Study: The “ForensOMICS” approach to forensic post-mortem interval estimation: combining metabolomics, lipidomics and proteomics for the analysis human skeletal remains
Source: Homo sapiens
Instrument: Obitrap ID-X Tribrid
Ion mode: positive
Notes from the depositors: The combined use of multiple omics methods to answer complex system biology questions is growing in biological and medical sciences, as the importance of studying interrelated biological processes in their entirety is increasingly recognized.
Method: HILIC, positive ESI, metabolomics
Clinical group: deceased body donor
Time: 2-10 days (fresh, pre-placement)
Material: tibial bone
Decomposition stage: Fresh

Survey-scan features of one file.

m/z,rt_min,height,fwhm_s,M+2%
736.856,8.97,2.4e5,6,-
941.319,8.97,1.8e5,6,-
167.079,8.97,1.8e5,8,-
771.351,8.97,1.7e5,6,-
477.242,8.97,1.6e5,3,-
173.459,8.97,1.6e5,4,-
393.209,8.97,1.4e5,8,-
287.182,8.97,1.4e5,3,-
349.183,8.97,1.3e5,8,-
489.242,8.97,1.2e5,3,-
437.235,8.97,1.1e5,9,-
481.261,8.97,9.7e4,8,-
173.078,8.97,8.9e4,7,-
280.126,8.97,8.3e4,3,-
737.357,8.97,8.0e4,6,-
525.287,8.97,7.9e4,7,-
435.232,8.97,7.4e4,5,-
569.313,8.97,7.2e4,6,-
376.195,8.97,7.1e4,3,-
668.868,8.97,6.9e4,5,-
560.243,8.97,6.1e4,4,-
447.232,8.97,5.6e4,3,-
396.235,8.97,4.5e4,3,-
212.100,8.97,4.2e4,3,-
907.325,8.98,1.7e5,6,-
357.153,8.98,1.6e5,3,-
805.344,8.98,1.4e5,6,-
489.206,8.98,1.3e5,3,-
380.190,8.98,8.6e4,3,-
324.163,8.98,8.0e4,3,-
518.269,8.98,7.9e4,4,-
140.068,8.98,7.8e4,5,-
688.301,8.98,5.9e4,3,-
465.246,8.98,5.8e4,5,-
364.195,8.98,5.0e4,3,-
334.148,8.98,4.6e4,3,-
613.339,8.98,4.4e4,7,-
727.997,8.98,4.3e4,3,-
161.103,8.99,8.6e4,4,-
350.179,9.00,3.1e5,3,-
253.126,9.00,1.5e5,4,-
299.218,9.00,9.7e4,3,-
236.100,9.00,5.8e4,3,-
273.095,9.00,5.2e4,3,-
272.171,9.00,4.4e4,3,-
158.968,9.01,5.6e4,2,-
328.197,9.01,4.4e4,4,-
188.139,9.01,4.4e4,3,-
313.197,9.02,9.4e4,3,-
935.801,9.02,4.4e4,8,-
553.853,9.04,1.3e5,4,-
621.840,9.04,1.2e5,3,-
608.875,9.04,9.2e4,5,-
757.814,9.04,7.5e4,3,-
689.827,9.04,6.0e4,5,-
893.788,9.04,5.8e4,2,-
825.802,9.04,5.4e4,3,-
162.050,9.04,4.4e4,4,-
440.250,9.04,4.2e4,6,-
442.869,9.06,4.7e4,5,-
485.866,9.06,4.5e4,4,-
281.904,9.06,2.2e5,13,-
349.891,9.06,1.4e5,8,-
417.879,9.06,1.3e5,5,-
534.805,9.06,5.1e4,7,-
314.134,9.07,5.2e4,6,-
301.186,9.08,4.8e4,5,-
421.856,9.08,4.7e4,6,-
353.868,9.08,4.3e4,11,-
323.168,9.09,5.3e4,4,-
125.986,9.15,1.1e5,23,-
306.893,9.15,9.0e4,24,-
160.034,9.15,8.1e4,6,-
350.962,9.15,6.2e4,6,-
143.959,9.15,4.2e4,6,-
615.453,9.17,1.9e5,14,-
273.166,9.17,1.8e5,4,-
593.441,9.17,1.6e5,15,-
791.558,9.17,8.5e4,15,-
184.985,9.17,7.1e4,16,-
704.509,9.17,6.7e4,6,-
535.901,9.17,5.6e4,3,-
904.690,9.17,4.8e4,11,-
270.155,9.18,2.7e5,3,-
265.126,9.18,1.8e5,3,-
637.968,9.18,1.3e5,11,-
182.089,9.18,1.1e5,4,-
392.190,9.18,8.7e4,3,-
380.190,9.18,7.5e4,4,-
271.176,9.18,6.6e4,5,-
370.208,9.18,6.0e4,5,-
621.391,9.18,4.3e4,19,-
243.144,9.19,1.5e5,4,-
448.180,9.19,9.8e4,5,-
130.159,9.20,2.9e5,7,-
426.198,9.20,1.4e5,4,-
240.180,9.20,5.2e4,37,-
139.987,9.20,5.1e4,11,-
343.197,9.21,9.8e4,5,-
498.303,9.21,4.4e4,4,-
504.253,9.21,4.2e4,3,-
369.213,9.22,8.5e4,6,-
182.081,9.22,7.4e4,5,-
226.044,9.23,4.5e4,5,-
212.991,9.24,7.1e4,5,-
242.149,9.26,6.5e4,5,-
216.170,9.26,5.8e4,5,-
340.197,9.29,7.6e4,5,-
130.159,9.30,2.5e5,2,-
362.179,9.30,5.5e4,5,-
141.065,9.31,4.2e4,5,-
187.107,9.32,1.6e5,4,-
216.922,9.32,1.0e5,12,-
220.934,9.32,9.8e4,15,-
173.459,9.32,6.8e4,3,-
111.091,9.33,7.8e4,50,-
117.138,9.34,1.1e5,43,-
139.123,9.34,7.7e4,46,-
497.271,9.34,5.5e4,7,-
245.149,9.34,5.0e4,7,-
362.926,9.35,1.5e5,8,-
498.900,9.35,1.1e5,7,-
420.884,9.35,5.7e4,7,-
164.920,9.35,5.0e4,10,-
288.921,9.38,1.9e5,15,-
430.913,9.38,1.7e5,7,-
214.129,9.38,1.1e5,5,-
294.938,9.38,7.2e4,12,-
424.896,9.38,6.7e4,7,-
566.887,9.38,6.6e4,7,-
356.909,9.38,6.1e4,10,-
513.229,9.38,5.3e4,4,-
243.144,9.41,7.5e4,5,-
529.296,9.41,5.2e4,4,-
329.181,9.41,4.3e4,4,-
442.192,9.42,1.2e5,4,-
167.154,9.42,5.4e4,31,-
464.174,9.42,4.1e4,4,-
301.234,9.42,2.2e5,5,-
472.275,9.42,5.9e4,5,-
509.922,9.42,5.7e4,2,-
238.115,9.42,5.3e4,7,-
441.935,9.42,4.6e4,6,-
335.218,9.43,1.1e5,5,-
265.126,9.43,1.1e5,6,-
373.948,9.43,6.2e4,6,-
305.960,9.44,2.3e5,6,-
194.089,9.44,7.4e4,4,-
539.244,9.44,6.2e4,6,-
129.102,9.44,5.0e4,9,-
244.212,9.44,4.4e4,6,-
420.014,9.45,3.0e5,3,-
384.969,9.45,2.0e5,5,-
398.033,9.45,1.9e5,3,-
174.123,9.45,1.9e5,3,-
295.000,9.45,1.7e5,3,-
237.973,9.45,1.3e5,6,-
245.160,9.45,1.1e5,3,-
228.134,9.45,1.0e5,4,-
314.907,9.45,7.2e4,6,-
692.024,9.45,5.8e4,2,-
173.461,9.45,5.7e4,10,-
599.952,9.45,5.6e4,3,-
318.977,9.45,4.6e4,3,-
382.895,9.45,4.3e4,6,-
310.964,9.45,4.2e4,3,-
498.276,9.45,4.1e4,6,-
441.996,9.46,2.2e5,3,-
463.978,9.46,1.7e5,3,-
523.046,9.46,1.4e5,3,-
251.036,9.46,1.2e5,3,-
267.142,9.46,1.1e5,5,-
452.956,9.46,1.0e5,5,-
610.973,9.46,9.4e4,3,-
588.992,9.46,8.2e4,3,-
350.179,9.46,7.6e4,4,-
545.028,9.46,7.4e4,3,-
273.018,9.46,7.1e4,3,-
108.011,9.46,6.2e4,3,-
567.010,9.46,6.2e4,3,-
520.211,9.46,5.1e4,3,-
670.043,9.46,4.7e4,2,-
450.944,9.46,4.2e4,3,-
286.186,9.47,2.9e5,5,-
531.965,9.47,1.0e5,3,-
366.174,9.47,7.7e4,4,-
427.240,9.47,7.6e4,4,-
173.459,9.47,7.4e4,3,-
242.149,9.47,7.2e4,3,-
169.169,9.47,5.7e4,23,-
520.943,9.47,5.3e4,5,-
400.218,9.47,4.2e4,5,-
463.227,9.47,4.2e4,5,-
522.263,9.48,8.2e4,4,-
126.055,9.50,2.6e5,51,-
335.168,9.50,1.7e5,3,-
356.203,9.50,1.6e5,6,-
272.160,9.50,8.0e4,5,-
313.186,9.50,5.1e4,4,-
405.185,9.50,5.1e4,2,-
430.913,9.50,4.7e4,3,-
483.219,9.50,4.6e4,4,-
289.986,9.51,7.2e4,2,-
154.012,9.51,5.2e4,3,-
246.144,9.51,4.9e4,4,-
130.159,9.52,2.9e5,6,-
336.163,9.52,1.1e5,4,-
349.183,9.52,6.2e4,10,-
394.208,9.52,6.0e4,3,-
748.535,9.52,5.8e4,6,-
305.156,9.52,5.6e4,10,-
261.130,9.52,5.0e4,13,-
346.952,9.52,5.0e4,7,-
175.107,9.52,4.4e4,3,-
314.181,9.53,5.3e4,5,-
382.992,9.54,1.1e5,4,-
278.964,9.54,6.5e4,6,-
435.005,9.54,5.6e4,3,-
142.990,9.54,5.2e4,5,-
299.030,9.54,4.5e4,2,-
195.003,9.55,2.1e5,4,-
179.030,9.55,1.3e5,4,-
367.018,9.55,9.4e4,4,-
262.991,9.55,7.5e4,4,-
330.978,9.55,5.4e4,5,-
315.004,9.55,5.3e4,4,-
163.056,9.55,4.4e4,2,-
351.044,9.55,4.3e4,2,-
398.966,9.56,8.6e4,5,-
272.947,9.56,7.0e4,6,-
236.149,9.56,6.9e4,5,-
317.943,9.56,5.8e4,4,-
333.917,9.56,5.3e4,6,-
256.974,9.56,4.6e4,3,-
414.939,9.60,7.8e4,5,-
362.926,9.63,1.1e5,10,-
294.938,9.63,7.1e4,11,-
243.144,9.63,5.6e4,8,-
356.909,9.63,5.1e4,10,-
265.126,9.64,1.9e5,5,-
125.986,9.64,1.0e5,14,-
498.900,9.64,7.6e4,9,-
424.896,9.64,4.4e4,10,-
186.134,9.64,4.1e4,5,-
566.887,9.65,5.3e4,9,-
216.922,9.65,6.9e4,11,-
158.964,9.66,1.5e5,12,-
430.913,9.66,1.4e5,9,-
306.893,9.66,6.5e4,10,-
397.219,9.66,5.5e4,3,-
168.074,9.66,5.0e4,5,-
399.234,9.67,4.9e4,5,-
651.308,9.67,4.9e4,6,-
130.159,9.68,3.0e5,10,-
281.904,9.68,1.4e5,17,-
421.856,9.68,4.6e4,10,-
349.891,9.69,7.8e4,12,-
328.232,9.69,6.3e4,14,-
244.212,9.69,4.2e4,5,-
356.192,9.72,1.2e5,4,-
378.174,9.72,5.4e4,5,-
288.921,9.73,1.6e5,12,-
725.519,9.73,1.6e5,24,-
659.981,9.73,1.5e5,20,-
681.994,9.73,1.5e5,19,-
704.007,9.73,1.4e5,25,-
747.532,9.73,1.4e5,20,-
259.150,9.73,1.3e5,5,-
689.490,9.73,1.3e5,10,-
549.414,9.73,1.2e5,20,-
593.942,9.73,1.2e5,83,-
667.477,9.73,1.0e5,18,-
527.401,9.73,1.0e5,45,-
623.451,9.73,9.3e4,142,-
579.425,9.73,9.1e4,44,-
770.046,9.73,9.1e4,19,-
220.934,9.73,8.0e4,12,-
557.411,9.73,7.7e4,18,-
328.197,9.73,6.7e4,6,-
734.018,9.73,6.4e4,18,-
740.462,9.73,5.6e4,6,-
835.583,9.73,4.9e4,6,-
182.089,9.73,4.9e4,4,-
687.430,9.73,4.9e4,16,-
665.417,9.73,4.8e4,7,-
253.126,9.73,4.4e4,3,-
563.067,9.73,4.4e4,8,-
567.360,9.73,4.3e4,2,-
548.726,9.73,4.3e4,26,-
709.945,9.73,4.2e4,7,-
330.187,9.73,4.2e4,6,-
396.223,9.74,8.2e4,7,-
417.879,9.74,5.7e4,11,-
578.077,9.74,4.4e4,4,-
239.111,9.77,5.0e4,5,-
350.179,9.77,4.8e4,6,-
312.014,9.78,1.3e5,6,-
173.459,9.78,9.6e4,4,-
366.968,9.78,8.2e4,6,-
320.962,9.78,7.5e4,5,-
366.174,9.78,4.7e4,8,-
298.980,9.79,1.2e5,5,-
407.201,9.79,7.2e4,5,-
307.109,9.80,2.1e5,3,-
329.091,9.80,2.0e5,3,-
285.127,9.80,1.8e5,3,-
133.073,9.80,1.6e5,5,-
438.179,9.80,1.0e5,3,-
397.079,9.80,7.5e4,5,-
460.161,9.80,7.3e4,3,-
581.314,9.80,5.8e4,3,-
258.988,9.80,5.3e4,5,-
305.998,9.80,4.8e4,6,-
244.128,9.81,1.5e5,4,-
114.066,9.81,1.4e5,5,-
490.238,9.81,1.3e5,4,-
263.145,9.81,9.6e4,3,-
244.027,9.81,9.6e4,5,-
188.102,9.81,6.0e4,5,-
482.143,9.81,5.0e4,3,-
416.197,9.81,4.7e4,2,-
858.100,9.81,4.5e4,5,-
418.205,9.81,4.4e4,4,-
534.264,9.81,4.4e4,4,-
563.402,9.81,4.4e4,5,-
468.256,9.81,4.4e4,4,-
384.045,9.81,4.3e4,3,-
307.137,9.82,1.8e5,5,-
210.084,9.82,6.2e4,6,-
132.079,9.84,1.8e5,6,-
285.155,9.84,1.4e5,5,-
300.166,9.84,7.6e4,3,-
777.542,9.84,4.5e4,5,-
341.181,9.85,1.4e5,5,-
322.148,9.85,1.2e5,4,-
549.916,9.85,8.8e4,15,-
173.462,9.85,7.7e4,6,-
638.470,9.85,7.5e4,14,-
814.072,9.85,6.3e4,3,-
295.137,9.85,4.9e4,4,-
301.234,9.85,4.2e4,5,-
315.165,9.87,4.8e4,3,-
430.913,9.88,4.8e4,8,-
226.951,9.89,2.5e5,29,-
281.904,9.90,1.0e5,10,-
158.964,9.90,8.2e4,31,-
349.891,9.90,6.3e4,10,-
659.480,9.91,2.0e5,124,-
571.427,9.91,1.8e5,15,-
125.986,9.91,1.5e5,16,-
615.955,9.91,1.3e5,64,-
174.459,9.91,1.1e5,10,-
416.285,9.91,8.5e4,7,-
601.940,9.91,7.5e4,22,-
726.522,9.91,6.7e4,15,-
579.927,9.91,6.4e4,32,-
299.170,9.91,6.4e4,6,-
857.597,9.91,5.9e4,3,-
709.443,9.91,4.8e4,57,-
306.893,9.91,4.6e4,8,-
259.139,9.91,4.5e4,3,-
417.879,9.93,4.3e4,9,-
667.979,9.94,8.7e4,25,-
682.496,9.94,7.7e4,14,-
645.966,9.94,7.7e4,15,-
813.571,9.94,7.4e4,23,-
294.938,9.94,4.7e4,14,-
491.373,9.94,4.3e4,15,-
711.503,9.95,9.6e4,15,-
362.926,9.95,4.4e4,9,-
216.922,9.95,4.3e4,28,-
548.392,9.95,4.1e4,6,-
174.793,9.96,4.8e4,7,-
168.074,9.97,1.3e5,4,-
792.060,9.97,9.0e4,21,-
689.992,9.97,7.3e4,26,-
755.529,9.97,6.6e4,6,-
398.203,9.97,4.9e4,6,-
226.165,9.97,4.6e4,4,-
948.717,9.97,4.2e4,20,-
703.506,9.98,1.8e5,83,-
769.545,9.98,1.0e5,39,-
287.218,9.99,1.5e5,4,-
173.460,9.99,9.2e4,4,-
533.717,9.99,4.9e4,6,-
538.010,9.99,4.4e4,3,-
378.175,9.99,4.4e4,3,-
464.222,9.99,4.2e4,3,-
382.256,9.99,4.2e4,4,-
253.126,10.00,1.2e5,3,-
393.186,10.00,8.0e4,3,-
324.163,10.00,7.7e4,4,-
437.211,10.00,5.7e4,3,-
231.144,10.00,4.8e4,3,-
681.492,10.01,2.0e5,72,-
726.021,10.01,1.7e5,15,-
125.986,10.01,1.6e5,7,-
520.331,10.01,1.6e5,183,-
748.033,10.01,1.3e5,21,-
129.065,10.01,1.1e5,4,-
